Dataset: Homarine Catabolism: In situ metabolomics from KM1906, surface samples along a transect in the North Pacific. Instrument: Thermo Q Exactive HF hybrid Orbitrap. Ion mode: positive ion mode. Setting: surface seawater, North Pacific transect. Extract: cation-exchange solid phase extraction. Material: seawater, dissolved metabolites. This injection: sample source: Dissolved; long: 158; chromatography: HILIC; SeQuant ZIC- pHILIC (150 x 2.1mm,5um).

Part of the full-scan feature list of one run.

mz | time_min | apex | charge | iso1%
432.031 | 11.45 | 6.8e4 | 1 | 28
530.993 | 11.45 | 4.6e4 | - | -
398.023 | 11.45 | 4.0e4 | - | -
246.099 | 11.45 | 1.8e4 | - | -
377.042 | 11.45 | 1.8e4 | - | -
727.086 | 11.46 | 3.4e4 | - | -
634.966 | 11.46 | 2.8e4 | - | -
656.948 | 11.46 | 2.1e4 | - | -
574.956 | 11.46 | 1.6e4 | - | -
60.058 | 11.48 | 5.8e4 | - | -
208.935 | 11.48 | 1.8e4 | - | -
122.060 | 11.48 | 1.5e4 | - | -
419.001 | 11.50 | 6.4e4 | - | -
509.011 | 11.50 | 5.3e4 | 1 | 30
765.071 | 11.50 | 2.2e4 | - | -
415.018 | 11.50 | 1.7e4 | - | -
564.143 | 11.50 | 1.7e4 | - | -
705.104 | 11.51 | 3.5e4 | - | -
416.051 | 11.51 | 3.1e4 | - | -
374.041 | 11.51 | 3.0e4 | - | -
103.051 | 11.51 | 3.0e4 | - | -
749.068 | 11.51 | 2.3e4 | - | -
189.087 | 11.51 | 1.9e4 | - | -
234.134 | 11.51 | 1.7e4 | - | -
578.971 | 11.51 | 1.6e4 | - | -
412.994 | 11.51 | 1.6e4 | - | -
570.985 | 11.53 | 2.4e4 | - | -
227.278 | 11.53 | 1.8e4 | - | -
340.348 | 11.53 | 1.5e4 | - | -
496.979 | 11.54 | 1.8e4 | - | -
185.117 | 11.54 | 1.5e4 | - | -
556.989 | 11.56 | 2.8e4 | - | -
391.012 | 11.56 | 2.2e4 | - | -
72.045 | 11.56 | 1.9e4 | - | -
110.060 | 11.56 | 1.8e4 | - | -
124.041 | 11.57 | 2.0e4 | - | -
334.090 | 11.57 | 1.7e4 | - | -
354.939 | 11.59 | 2.3e4 | - | -
115.076 | 11.59 | 1.6e4 | - | -
340.866 | 11.59 | 1.5e4 | - | -
129.091 | 11.59 | 1.5e4 | - | -
90.056 | 11.60 | 8.4e4 | - | -
117.066 | 11.60 | 3.3e4 | - | -
648.962 | 11.60 | 2.3e4 | - | -
274.932 | 11.60 | 2.1e4 | - | -
357.099 | 11.60 | 2.0e4 | - | -
256.165 | 11.60 | 1.5e4 | - | -
140.143 | 11.60 | 1.5e4 | - | -
103.062 | 11.62 | 6.6e4 | - | -
63.064 | 11.62 | 3.0e4 | - | -
294.877 | 11.62 | 2.0e4 | - | -
185.154 | 11.62 | 1.6e4 | - | -
172.097 | 11.64 | 1.7e4 | - | -
122.060 | 11.64 | 1.5e4 | - | -
158.118 | 11.64 | 1.5e4 | - | -
360.150 | 11.65 | 2.1e4 | - | -
318.896 | 11.65 | 1.7e4 | - | -
360.324 | 11.65 | 1.5e4 | - | -
116.082 | 11.67 | 1.5e4 | - | -
129.957 | 11.67 | 1.5e4 | - | -
140.107 | 11.68 | 1.8e4 | - | -
148.035 | 11.70 | 1.6e4 | - | -
227.279 | 11.71 | 1.5e4 | - | -
197.154 | 11.71 | 1.5e4 | - | -
102.034 | 11.74 | 1.8e4 | - | -
106.050 | 11.76 | 5.8e4 | - | -
473.897 | 11.76 | 2.0e4 | - | -
274.932 | 11.76 | 1.5e4 | - | -
198.149 | 11.76 | 1.5e4 | - | -
150.014 | 11.78 | 2.3e4 | - | -
126.053 | 11.78 | 1.7e4 | - | -
253.946 | 11.78 | 1.7e4 | - | -
76.040 | 11.79 | 8.5e4 | - | -
413.872 | 11.81 | 1.6e4 | - | -
284.295 | 11.81 | 1.6e4 | - | -
246.099 | 11.81 | 1.5e4 | - | -
96.056 | 11.82 | 5.0e4 | - | -
107.061 | 11.82 | 2.3e4 | - | -
71.050 | 11.82 | 1.9e4 | - | -
85.051 | 11.84 | 3.1e4 | - | -
230.175 | 11.84 | 1.9e4 | - | -
130.050 | 11.84 | 1.8e4 | - | -
97.051 | 11.84 | 1.8e4 | - | -
460.855 | 11.84 | 1.5e4 | - | -
124.041 | 11.84 | 1.5e4 | - | -
278.995 | 11.85 | 2.4e4 | - | -
137.057 | 11.85 | 2.0e4 | - | -
120.003 | 11.85 | 1.8e4 | - | -
122.060 | 11.85 | 1.6e4 | - | -
198.950 | 11.85 | 1.4e4 | - | -
120.056 | 11.87 | 3.7e4 | - | -
144.081 | 11.87 | 1.8e4 | - | -
73.065 | 11.87 | 1.7e4 | - | -
73.040 | 11.87 | 1.5e4 | - | -
136.076 | 11.87 | 1.5e4 | - | -
175.054 | 11.89 | 1.5e4 | - | -
299.943 | 11.92 | 1.8e4 | - | -
84.081 | 11.92 | 1.6e4 | - | -
102.034 | 11.92 | 1.5e4 | - | -
60.058 | 11.93 | 5.8e4 | - | -
366.109 | 11.93 | 2.4e4 | - | -
201.033 | 11.93 | 2.2e4 | - | -
124.041 | 11.93 | 2.2e4 | - | -
157.122 | 11.93 | 1.6e4 | - | -
130.061 | 11.93 | 1.5e4 | - | -
227.277 | 11.93 | 1.5e4 | - | -
314.147 | 11.93 | 1.4e4 | - | -
106.066 | 11.95 | 1.5e4 | - | -
316.955 | 11.96 | 2.8e4 | - | -
75.094 | 11.96 | 1.9e4 | - | -
360.181 | 11.96 | 1.6e4 | - | -
375.116 | 11.96 | 1.5e4 | - | -
251.985 | 11.98 | 2.0e4 | - | -
83.086 | 11.98 | 1.5e4 | - | -
294.972 | 11.99 | 6.5e4 | - | -
358.877 | 11.99 | 2.3e4 | - | -
235.081 | 11.99 | 2.0e4 | - | -
261.952 | 11.99 | 1.5e4 | - | -
148.060 | 12.01 | 5.8e4 | - | -
338.870 | 12.01 | 4.5e4 | - | -
334.090 | 12.01 | 1.8e4 | - | -
212.165 | 12.01 | 1.4e4 | - | -
74.061 | 12.03 | 5.0e4 | - | -
280.900 | 12.03 | 3.2e4 | - | -
213.077 | 12.03 | 1.6e4 | - | -
352.909 | 12.04 | 3.2e4 | - | -
84.045 | 12.04 | 1.7e4 | - | -
289.139 | 12.04 | 1.6e4 | - | -
300.885 | 12.06 | 8.4e4 | - | -
360.852 | 12.06 | 2.0e4 | - | -
198.085 | 12.07 | 1.6e4 | - | -
183.975 | 12.09 | 2.1e4 | - | -
106.053 | 12.09 | 1.6e4 | - | -
125.038 | 12.10 | 3.0e4 | - | -
139.075 | 12.10 | 1.6e4 | - | -
300.977 | 12.12 | 2.5e4 | - | -
452.881 | 12.12 | 1.7e4 | - | -
456.883 | 12.12 | 1.6e4 | - | -
268.893 | 12.14 | 2.2e4 | - | -
97.017 | 12.14 | 1.5e4 | - | -
220.925 | 12.15 | 2.2e4 | - | -
159.076 | 12.15 | 1.4e4 | - | -
144.928 | 12.17 | 7.7e4 | - | -
234.918 | 12.17 | 7.1e4 | - | -
438.829 | 12.17 | 3.5e4 | - | -
176.103 | 12.17 | 2.3e4 | - | -
178.009 | 12.17 | 1.7e4 | - | -
212.033 | 12.17 | 1.6e4 | - | -
417.847 | 12.17 | 1.6e4 | - | -
375.887 | 12.18 | 2.6e4 | - | -
134.045 | 12.18 | 2.5e4 | - | -
314.886 | 12.18 | 2.1e4 | - | -
188.128 | 12.18 | 1.8e4 | - | -
120.972 | 12.18 | 1.8e4 | - | -
101.116 | 12.18 | 1.5e4 | - | -
212.936 | 12.18 | 1.5e4 | - | -
203.956 | 12.20 | 4.4e4 | - | -
322.867 | 12.20 | 2.3e4 | - | -
106.972 | 12.20 | 1.9e4 | - | -
384.403 | 12.20 | 1.6e4 | - | -
315.921 | 12.21 | 4.4e4 | - | -
268.250 | 12.21 | 3.0e4 | - | -
175.054 | 12.21 | 1.8e4 | - | -
476.891 | 12.21 | 1.6e4 | - | -
198.950 | 12.21 | 1.6e4 | - | -
202.922 | 12.23 | 7.4e4 | - | -
382.877 | 12.23 | 4.7e4 | 1 | 25
398.913 | 12.23 | 2.0e4 | - | -
360.180 | 12.23 | 1.9e4 | - | -
101.079 | 12.23 | 1.5e4 | - | -
353.936 | 12.23 | 1.5e4 | - | -
482.837 | 12.23 | 1.5e4 | - | -
240.918 | 12.24 | 6.9e4 | - | -
353.906 | 12.24 | 3.6e4 | - | -
274.894 | 12.24 | 3.4e4 | - | -
457.879 | 12.24 | 2.0e4 | - | -
142.996 | 12.24 | 1.9e4 | - | -
186.944 | 12.24 | 1.6e4 | - | -
111.081 | 12.24 | 1.6e4 | - | -
333.056 | 12.24 | 1.6e4 | - | -
129.957 | 12.24 | 1.6e4 | - | -
574.853 | 12.24 | 1.6e4 | - | -
168.946 | 12.26 | 7.9e4 | - | -
478.865 | 12.26 | 7.2e4 | - | -
275.928 | 12.26 | 5.5e4 | - | -
401.887 | 12.26 | 4.3e4 | - | -
422.869 | 12.26 | 2.7e4 | - | -
380.859 | 12.26 | 2.7e4 | - | -
374.853 | 12.26 | 2.2e4 | - | -
390.964 | 12.26 | 1.8e4 | - | -
252.144 | 12.26 | 1.8e4 | - | -
296.918 | 12.26 | 1.7e4 | - | -
304.176 | 12.26 | 1.5e4 | - | -
477.869 | 12.28 | 2.0e4 | - | -
304.900 | 12.28 | 2.0e4 | - | -
206.102 | 12.28 | 1.9e4 | - | -
274.910 | 12.28 | 1.7e4 | - | -
248.164 | 12.28 | 1.5e4 | - | -
460.855 | 12.31 | 1.6e4 | - | -
479.864 | 12.32 | 2.2e4 | - | -
127.112 | 12.34 | 2.0e4 | - | -
116.053 | 12.35 | 1.8e4 | - | -
204.931 | 12.35 | 1.5e4 | - | -
545.111 | 12.37 | 2.6e4 | - | -
629.092 | 12.37 | 2.2e4 | - | -
417.126 | 12.37 | 1.8e4 | - | -
238.107 | 12.37 | 1.8e4 | - | -
288.290 | 12.37 | 1.5e4 | - | -
215.164 | 12.37 | 1.5e4 | - | -
483.110 | 12.39 | 6.8e4 | - | -
433.104 | 12.40 | 4.2e4 | - | -
140.037 | 12.40 | 2.7e4 | - | -
211.042 | 12.42 | 7.3e4 | - | -
375.139 | 12.42 | 4.3e4 | - | -
477.104 | 12.42 | 2.5e4 | - | -
495.116 | 12.42 | 2.4e4 | - | -
418.160 | 12.42 | 2.2e4 | - | -
673.095 | 12.42 | 2.0e4 | - | -
181.011 | 12.42 | 1.9e4 | - | -
141.074 | 12.42 | 1.7e4 | - | -
210.196 | 12.42 | 1.6e4 | - | -
189.060 | 12.42 | 1.6e4 | - | -
230.175 | 12.42 | 1.6e4 | - | -
815.284 | 12.43 | 2.3e4 | - | -
755.044 | 12.43 | 2.0e4 | - | -
170.154 | 12.43 | 1.7e4 | - | -
400.222 | 12.45 | 4.5e4 | - | -
515.163 | 12.45 | 4.5e4 | - | -
374.195 | 12.45 | 3.8e4 | - | -
378.150 | 12.45 | 3.7e4 | - | -
460.125 | 12.45 | 2.9e4 | - | -
462.124 | 12.45 | 2.8e4 | - | -
455.123 | 12.45 | 2.2e4 | - | -
725.344 | 12.45 | 1.9e4 | - | -
227.274 | 12.45 | 1.8e4 | - | -
236.073 | 12.46 | 7.4e4 | - | -
137.057 | 12.46 | 6.2e4 | - | -
69.045 | 12.46 | 5.2e4 | - | -
726.347 | 12.46 | 4.4e4 | - | -
107.061 | 12.46 | 3.6e4 | - | -
89.042 | 12.46 | 2.7e4 | - | -
161.128 | 12.46 | 2.2e4 | - | -
272.143 | 12.46 | 2.2e4 | - | -
168.026 | 12.46 | 2.1e4 | - | -
144.081 | 12.46 | 2.1e4 | - | -
139.050 | 12.46 | 1.7e4 | - | -
97.040 | 12.48 | 8.4e4 | - | -
434.137 | 12.48 | 7.5e4 | - | -
85.051 | 12.48 | 7.4e4 | - | -
96.045 | 12.48 | 7.4e4 | - | -
96.056 | 12.48 | 7.3e4 | - | -
120.056 | 12.48 | 5.7e4 | - | -
123.055 | 12.48 | 4.5e4 | - | -
730.299 | 12.48 | 4.5e4 | - | -
84.056 | 12.48 | 4.3e4 | - | -
649.108 | 12.48 | 3.3e4 | - | -
106.065 | 12.48 | 2.8e4 | - | -
86.097 | 12.48 | 2.8e4 | - | -
73.040 | 12.48 | 2.5e4 | - | -
97.051 | 12.48 | 2.2e4 | - | -
208.049 | 12.48 | 2.0e4 | - | -
162.998 | 12.48 | 2.0e4 | - | -
135.067 | 12.48 | 1.9e4 | - | -
122.060 | 12.48 | 1.8e4 | - | -
66.035 | 12.48 | 1.8e4 | - | -
158.096 | 12.48 | 1.6e4 | - | -
140.143 | 12.48 | 1.6e4 | - | -
543.162 | 12.49 | 6.7e4 | - | -
588.234 | 12.49 | 6.1e4 | - | -
337.153 | 12.49 | 3.7e4 | - | -
224.014 | 12.49 | 3.5e4 | - | -
264.007 | 12.49 | 3.2e4 | - | -
136.062 | 12.49 | 2.2e4 | - | -
115.087 | 12.49 | 1.8e4 | - | -
176.067 | 12.49 | 1.7e4 | - | -
127.087 | 12.49 | 1.6e4 | - | -
124.040 | 12.49 | 1.6e4 | - | -
481.121 | 12.49 | 1.6e4 | - | -
311.056 | 12.51 | 5.2e4 | - | -
398.124 | 12.51 | 3.4e4 | - | -
333.039 | 12.51 | 3.3e4 | - | -
520.176 | 12.51 | 3.1e4 | - | -
392.116 | 12.51 | 3.0e4 | - | -
537.145 | 12.51 | 2.7e4 | - | -
226.047 | 12.51 | 2.2e4 | - | -
369.135 | 12.51 | 2.1e4 | - | -
227.081 | 12.51 | 1.7e4 | - | -
121.076 | 12.51 | 1.7e4 | - | -
115.051 | 12.51 | 1.6e4 | - | -
416.373 | 12.51 | 1.6e4 | - | -
102.046 | 12.51 | 1.5e4 | - | -
548.165 | 12.52 | 1.7e4 | - | -
136.076 | 12.52 | 1.5e4 | - | -
227.277 | 12.52 | 1.5e4 | - | -
374.137 | 12.52 | 1.5e4 | - | -
243.059 | 12.54 | 5.7e4 | - | -
544.214 | 12.54 | 4.7e4 | - | -
202.032 | 12.54 | 3.3e4 | - | -
260.055 | 12.54 | 2.5e4 | - | -
109.076 | 12.54 | 2.1e4 | - | -
370.184 | 12.54 | 2.0e4 | - | -
98.061 | 12.54 | 2.0e4 | - | -
202.144 | 12.54 | 1.7e4 | - | -
570.147 | 12.54 | 1.7e4 | - | -
435.105 | 12.54 | 1.7e4 | - | -
384.358 | 12.56 | 1.6e4 | - | -
204.979 | 12.56 | 1.5e4 | - | -
593.133 | 12.57 | 2.8e4 | - | -
527.187 | 12.57 | 2.1e4 | - | -
162.984 | 12.57 | 2.1e4 | - | -
125.082 | 12.57 | 1.9e4 | - | -
396.395 | 12.57 | 1.9e4 | - | -
242.025 | 12.57 | 1.8e4 | - | -
565.141 | 12.57 | 1.6e4 | - | -
105.043 | 12.59 | 7.8e4 | - | -
228.997 | 12.59 | 5.9e4 | - | -
265.041 | 12.59 | 4.1e4 | - | -
382.130 | 12.59 | 2.8e4 | - | -
383.010 | 12.59 | 1.8e4 | - | -
151.097 | 12.59 | 1.8e4 | - | -
109.065 | 12.59 | 1.6e4 | - | -
216.160 | 12.59 | 1.5e4 | - | -
155.118 | 12.59 | 1.5e4 | - | -
190.057 | 12.60 | 3.8e4 | - | -
172.024 | 12.60 | 3.4e4 | - | -
246.099 | 12.60 | 2.0e4 | - | -
172.097 | 12.60 | 1.8e4 | - | -
185.117 | 12.60 | 1.7e4 | - | -
218.990 | 12.60 | 1.6e4 | - | -
105.070 | 12.60 | 1.6e4 | - | -
236.039 | 12.62 | 2.3e4 | - | -
77.039 | 12.63 | 3.4e4 | - | -
232.968 | 12.63 | 2.0e4 | - | -
273.986 | 12.63 | 1.7e4 | - | -
215.988 | 12.65 | 2.9e4 | - | -
258.021 | 12.66 | 3.5e4 | - | -
293.031 | 12.66 | 3.3e4 | - | -
197.009 | 12.66 | 1.6e4 | - | -
278.969 | 12.68 | 2.8e4 | - | -
121.101 | 12.68 | 1.6e4 | - | -
89.060 | 12.68 | 1.6e4 | - | -
314.147 | 12.70 | 2.0e4 | - | -
188.128 | 12.70 | 1.8e4 | - | -
212.212 | 12.70 | 1.8e4 | - | -
175.054 | 12.70 | 1.6e4 | - | -
416.847 | 12.71 | 2.9e4 | - | -
212.055 | 12.71 | 2.6e4 | - | -
141.074 | 12.71 | 1.6e4 | - | -
112.095 | 12.73 | 1.7e4 | - | -
124.041 | 12.73 | 1.6e4 | - | -
209.154 | 12.73 | 1.5e4 | - | -
212.033 | 12.73 | 1.5e4 | - | -
130.061 | 12.73 | 1.5e4 | - | -
360.324 | 12.73 | 1.5e4 | - | -
193.134 | 12.73 | 1.5e4 | - | -
102.067 | 12.74 | 1.5e4 | - | -
198.950 | 12.74 | 1.5e4 | - | -
140.959 | 12.76 | 7.6e4 | - | -
353.906 | 12.76 | 3.5e4 | - | -
334.090 | 12.76 | 1.6e4 | - | -
107.061 | 12.76 | 1.6e4 | - | -
150.091 | 12.76 | 1.6e4 | - | -
300.885 | 12.77 | 8.4e4 | - | -
315.921 | 12.77 | 4.5e4 | - | -
375.887 | 12.77 | 2.3e4 | - | -
300.977 | 12.77 | 1.9e4 | - | -
438.829 | 12.79 | 2.7e4 | - | -
298.909 | 12.79 | 1.6e4 | - | -
252.046 | 12.80 | 2.1e4 | - | -
384.403 | 12.80 | 2.0e4 | - | -
480.862 | 12.80 | 1.9e4 | - | -
169.086 | 12.80 | 1.6e4 | - | -
356.881 | 12.82 | 8.2e4 | - | -
240.918 | 12.82 | 5.9e4 | - | -
195.088 | 12.82 | 2.0e4 | - | -
66.035 | 12.82 | 1.9e4 | - | -
174.113 | 12.82 | 1.6e4 | - | -
73.085 | 12.82 | 1.5e4 | - | -
338.870 | 12.87 | 3.3e4 | - | -
153.127 | 12.87 | 1.5e4 | - | -
280.900 | 12.88 | 3.5e4 | - | -
274.894 | 12.88 | 3.3e4 | - | -
380.858 | 12.88 | 2.1e4 | - | -
188.128 | 12.88 | 1.6e4 | - | -
158.118 | 12.88 | 1.6e4 | - | -
375.116 | 12.88 | 1.5e4 | - | -
274.910 | 12.90 | 2.5e4 | - | -
316.955 | 12.90 | 2.3e4 | - | -
202.933 | 12.90 | 2.1e4 | - | -
186.953 | 12.90 | 1.6e4 | - | -
185.117 | 12.90 | 1.5e4 | - | -
357.880 | 12.91 | 2.3e4 | - | -
322.867 | 12.91 | 2.1e4 | - | -
124.041 | 12.91 | 1.8e4 | - | -
301.884 | 12.91 | 1.8e4 | - | -
227.276 | 12.91 | 1.6e4 | - | -
96.958 | 12.93 | 6.8e4 | - | -
399.891 | 12.93 | 6.2e4 | - | -
279.903 | 12.93 | 4.1e4 | - | -
277.098 | 12.93 | 2.8e4 | - | -
